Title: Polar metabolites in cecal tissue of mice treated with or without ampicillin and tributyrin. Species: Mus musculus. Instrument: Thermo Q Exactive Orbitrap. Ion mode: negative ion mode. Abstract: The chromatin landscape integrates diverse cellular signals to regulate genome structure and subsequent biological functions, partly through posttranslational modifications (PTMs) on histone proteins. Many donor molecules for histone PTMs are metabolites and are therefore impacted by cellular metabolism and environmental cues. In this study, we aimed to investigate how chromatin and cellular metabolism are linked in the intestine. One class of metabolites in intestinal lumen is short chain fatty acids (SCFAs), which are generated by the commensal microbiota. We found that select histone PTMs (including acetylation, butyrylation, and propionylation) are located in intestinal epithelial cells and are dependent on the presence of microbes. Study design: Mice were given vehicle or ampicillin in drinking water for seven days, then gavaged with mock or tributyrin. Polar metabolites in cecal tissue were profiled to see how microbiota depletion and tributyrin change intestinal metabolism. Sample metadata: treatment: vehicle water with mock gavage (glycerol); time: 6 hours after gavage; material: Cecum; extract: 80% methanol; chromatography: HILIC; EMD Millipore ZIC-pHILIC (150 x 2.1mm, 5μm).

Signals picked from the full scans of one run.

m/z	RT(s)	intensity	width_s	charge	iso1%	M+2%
174.956	707	5.6e5	27	1	3	-
227.067	707	4.9e5	141	-	-	-
61.988	709	1.9e6	127	-	-	-
157.037	713	7.7e5	23	1	5	-
189.041	716	1.8e6	14	1	7	1
124.991	718	1.2e6	14	1	3	5
180.067	728	5.3e5	16	-	-	-
221.067	730	7.7e5	22	1	9	2
181.072	730	5.3e5	27	1	8	-
137.036	736	4.3e5	18	1	8	-
112.986	748	1.2e6	96	-	-	-
152.996	760	7.5e5	16	-	-	-
241.108	760	6.8e5	16	1	14	-
168.034	762	5.1e5	16	1	5	4
187.098	767	1.1e6	14	1	10	-
106.041	767	5.3e5	14	1	4	-
179.056	771	1.5e6	40	1	8	1
119.035	771	4.8e5	40	1	5	-
163.061	773	4.8e5	15	1	6	-
105.019	775	8.5e5	17	1	3	-
559.204	779	7.5e5	15	1	19	5
164.039	781	5.7e5	9	-	-	-
102.020	781	5.1e5	24	1	3	-
162.041	781	4.0e5	26	1	6	-
302.101	782	1.0e7	17	1	10	2
242.080	782	3.4e6	17	1	8	1
644.269	785	4.1e5	15	1	23	5
387.165	786	6.1e5	17	1	14	-
106.041	790	7.0e5	7	-	-	-
88.041	792	2.7e7	17	1	0	-
130.062	792	1.1e7	17	1	5	1
89.044	792	9.3e5	19	1	13	-
367.105	794	5.4e5	17	1	13	-
139.985	794	5.4e5	17	-	-	-
586.096	796	1.5e6	13	1	20	5
101.025	805	7.5e5	86	-	-	-
163.025	807	3.3e7	17	1	6	1
103.004	807	1.7e7	17	1	3	1
118.051	807	4.9e6	17	1	4	1
59.014	807	1.4e6	19	1	2	-
257.043	809	4.9e5	15	-	-	-
106.041	813	6.4e5	11	1	7	-
307.048	817	6.0e5	17	1	13	-
135.030	818	2.5e7	19	1	4	1
279.053	818	2.0e6	13	1	10	2
245.043	818	9.3e5	15	1	7	3
80.917	818	8.7e5	21	-	-	-
78.919	818	8.3e5	21	-	-	-
278.057	818	4.2e5	13	-	-	-
75.009	822	7.3e5	27	1	2	-
154.062	826	8.8e5	25	1	7	-
331.053	826	5.5e5	15	1	10	-
335.050	828	7.0e5	12	1	9	-
92.928	828	4.3e5	13	-	-	-
167.021	830	1.3e7	13	1	5	1
96.970	830	7.4e6	21	1	1	36
179.056	830	8.5e5	15	1	8	-
208.935	830	4.1e5	11	-	-	-
129.019	832	1.3e6	19	1	6	-
173.009	832	9.1e5	15	-	-	-
226.997	832	7.8e5	15	1	8	33
147.030	832	6.6e5	17	1	7	-
162.839	832	6.3e5	10	-	-	-
197.808	834	2.9e6	8	-	-	-
125.001	834	2.3e6	11	-	-	-
195.811	834	2.1e6	8	-	-	-
199.805	834	1.3e6	8	-	-	-
78.959	834	1.1e6	13	-	-	-
292.036	834	8.3e5	10	1	6	-
160.842	834	6.0e5	10	-	-	-
466.124	834	5.9e5	11	1	15	4
165.019	836	1.4e6	29	1	10	-
145.014	838	4.0e6	15	1	6	1
308.099	838	5.3e5	11	1	10	-
106.041	840	8.2e5	21	-	-	-
749.082	840	4.8e5	27	1	22	29
242.034	841	1.1e6	17	1	8	5
874.097	842	4.1e5	25	-	-	-
125.007	845	1.0e6	19	-	-	-
167.997	845	4.8e5	17	-	-	-
127.051	845	4.4e5	17	-	-	-
499.052	846	8.3e5	27	1	11	16
124.007	847	1.3e8	17	1	2	5
145.062	847	9.3e6	17	1	6	1
249.022	847	4.6e6	17	1	4	10
79.957	847	1.7e6	17	-	-	-
125.004	847	4.5e5	17	-	-	-
195.051	855	1.1e6	17	1	6	-
165.040	862	6.5e5	15	1	6	-
128.010	866	7.4e5	33	-	-	-
147.030	866	7.4e5	64	-	-	-
106.041	866	5.2e5	21	-	-	-
131.046	868	1.1e6	14	1	5	2
662.103	880	3.0e6	13	1	26	-
540.054	880	2.9e6	15	1	18	4
664.118	880	1.9e6	13	1	25	5
214.049	882	5.6e6	17	1	5	1
104.035	884	2.0e6	23	1	3	-
561.112	884	1.9e6	15	1	18	4
346.056	885	4.5e6	17	1	11	2
693.120	886	2.6e6	13	1	25	6
174.088	887	1.1e6	19	1	7	-
131.083	887	5.4e5	19	1	6	-
106.041	893	4.4e5	16	1	5	-
175.025	895	7.4e5	16	1	8	-
306.077	903	1.8e6	23	1	11	4
128.010	903	5.5e5	110	1	3	-
228.064	909	2.1e6	17	1	6	1
168.043	909	1.5e6	17	1	4	-
286.060	913	1.4e6	15	1	9	5
110.985	913	7.5e5	17	-	-	-
78.959	913	6.9e5	19	-	-	-
146.046	918	7.4e7	17	1	6	1
128.035	918	5.8e6	17	1	5	1
102.056	918	2.6e6	17	1	4	-
161.046	918	7.6e5	17	1	6	-
152.060	918	6.1e5	17	-	-	-
188.056	920	4.2e6	13	1	8	-
315.081	920	4.2e5	15	1	13	-
101.025	926	8.4e5	102	-	-	-
555.155	926	4.1e5	12	1	21	4
367.105	928	5.9e5	12	1	15	-
225.062	930	2.8e6	17	1	8	-
179.056	930	7.0e5	17	1	8	-
132.030	934	3.1e7	15	1	5	1
88.041	934	1.9e6	15	1	3	-
137.041	934	9.4e5	15	-	-	-
115.004	934	6.2e5	15	1	4	-
106.041	934	4.8e5	13	-	-	-
111.009	934	4.5e5	21	-	-	-
174.041	939	5.8e6	14	1	7	1
71.014	939	4.3e5	37	-	-	-
533.106	940	4.1e5	15	1	18	4
99.009	943	4.7e5	29	1	6	-
147.030	945	5.5e6	27	1	5	-
87.009	945	2.4e6	29	1	4	-
111.009	945	7.2e5	14	-	-	-
57.034	945	6.7e5	27	-	-	-
191.020	947	4.4e6	33	1	7	-
129.019	947	4.0e6	27	1	6	-
209.030	949	1.1e6	23	-	-	-
85.030	949	9.5e5	23	-	-	-
171.006	951	3.3e6	16	1	3	-
363.034	951	4.2e5	14	1	9	2
229.012	953	4.3e5	16	1	6	-
558.065	955	9.2e5	16	1	18	4
495.043	955	5.0e5	12	1	14	4
298.024	957	1.8e6	25	1	9	2
323.029	957	1.4e6	16	1	10	3
515.056	957	7.1e5	14	1	17	4
316.034	959	8.1e5	23	1	9	5
622.061	959	6.2e5	12	1	21	6
647.065	959	4.2e5	12	1	21	7
426.022	963	9.1e5	19	1	11	3
493.027	963	6.1e5	13	1	14	-
168.991	967	8.1e5	15	1	4	-
96.970	968	2.0e6	17	-	-	-
606.075	969	1.3e7	13	1	20	5
133.014	970	5.5e6	15	1	5	1
210.029	970	7.1e5	13	1	5	-
243.027	970	5.4e5	15	1	8	-
117.019	972	9.3e6	15	1	5	1
73.030	974	8.2e5	15	1	3	-
112.040	974	5.2e5	23	-	-	-
613.140	974	2.8e6	13	1	23	6
103.004	978	7.8e5	19	1	4	-
140.012	980	4.7e6	21	1	2	1
147.030	982	4.5e6	17	1	5	1
193.035	988	7.2e5	18	1	7	2
101.025	996	8.6e5	21	-	-	-
229.012	996	6.7e5	25	1	6	-
145.014	998	1.4e6	16	1	6	-
314.019	999	2.2e6	25	1	9	5
254.982	1001	1.2e6	23	1	7	2
78.959	1003	5.0e6	27	-	-	-
259.022	1003	4.5e5	19	-	-	-
96.970	1005	2.5e7	27	1	0	1
194.946	1005	6.3e6	19	-	-	-
176.936	1005	3.9e6	19	-	-	-
292.923	1005	7.8e5	19	-	-	-
445.054	1006	8.0e5	15	1	12	3
133.014	1019	9.6e7	17	1	4	1
275.022	1019	8.0e5	13	1	10	-
115.004	1021	7.6e6	21	1	4	-
71.014	1021	1.4e6	21	-	-	-
505.989	1031	2.4e6	19	1	12	3
565.048	1034	7.3e6	14	1	17	5
296.008	1036	1.1e6	50	-	-	-
362.051	1040	4.4e5	17	1	10	-
135.030	1044	9.7e6	23	1	4	1
207.015	1044	2.7e6	19	1	7	-
404.014	1052	4.0e5	17	1	15	-
195.992	1053	3.9e6	17	1	4	4
124.007	1055	1.9e6	19	1	2	4
152.002	1055	1.3e6	17	1	3	5
259.022	1057	7.0e5	17	1	8	-
84.009	1067	4.0e5	318	1	5	-
184.986	1069	1.1e6	19	1	3	-
209.030	1075	4.7e5	31	1	7	-
535.085	1075	9.9e5	17	2	41	-
191.020	1077	9.7e5	40	-	-	-
230.997	1079	1.2e6	19	-	-	-
259.013	1084	6.6e5	15	1	6	5
633.128	1090	5.9e5	13	1	26	10
166.975	1092	4.3e5	11	1	4	-
611.145	1096	3.2e7	15	1	25	10
88.988	1097	2.0e6	15	1	2	1
305.069	1097	1.9e6	17	2	24	-
649.101	1098	2.5e6	15	1	26	17
687.057	1098	8.2e5	15	1	29	24
129.019	1099	1.2e6	17	1	5	1
85.030	1099	4.9e5	17	1	5	-
725.013	1100	4.8e5	13	1	35	31
173.009	1101	1.8e6	15	1	7	1
96.960	1111	2.9e6	17	-	-	-
116.960	1119	4.4e5	31	-	-	-
128.960	1121	1.7e7	29	1	2	8
100.965	1121	1.0e6	29	-	-	-
123.981	1121	5.2e5	31	-	-	-
266.872	1121	5.2e5	22	1	5	21
111.009	1121	4.5e5	8	-	-	-
191.020	1123	4.8e6	20	1	7	1
95.986	1124	5.5e5	33	-	-	-
84.009	1126	4.0e5	10	-	-	-
250.898	1130	4.1e5	14	1	4	16
128.010	1132	1.1e6	41	-	-	-
234.924	1138	6.5e5	16	1	3	7
114.990	1142	4.9e5	12	-	-	-
180.973	1144	1.4e6	23	-	-	-
112.986	1146	5.4e7	31	1	2	-
84.991	1146	7.7e6	31	1	1	-
248.960	1146	1.3e6	23	1	6	-
220.966	1146	6.7e5	21	1	5	-
316.948	1146	4.7e5	21	1	6	-
288.953	1146	4.6e5	19	-	-	-
108.007	1146	4.2e5	27	-	-	-
152.978	1148	2.5e6	23	-	-	-
218.950	1148	2.2e6	21	1	3	-
286.937	1148	5.9e5	19	-	-	-
258.942	1148	5.0e5	19	-	-	-
56.996	1150	1.2e6	31	-	-	-
190.955	1150	1.0e6	19	-	-	-
100.986	1150	6.5e5	33	-	-	-
114.990	1150	4.4e5	8	-	-	-
145.098	1152	6.7e5	23	1	9	-
128.010	1177	1.4e6	463	1	4	-
173.104	1177	7.0e5	24	-	-	-
194.906	1232	5.4e5	103	-	-	-
116.929	1236	1.8e6	137	-	-	-
158.979	1455	6.0e5	424	-	-	-
128.035	1519	5.8e5	517	-	-	-
178.978	1575	4.7e5	289	-	-	-
106.041	1704	1.2e6	30	-	-	-
88.041	1744	5.1e5	41	-	-	-
107.036	1759	4.7e5	8	-	-	-
107.036	1769	6.6e5	10	-	-	-
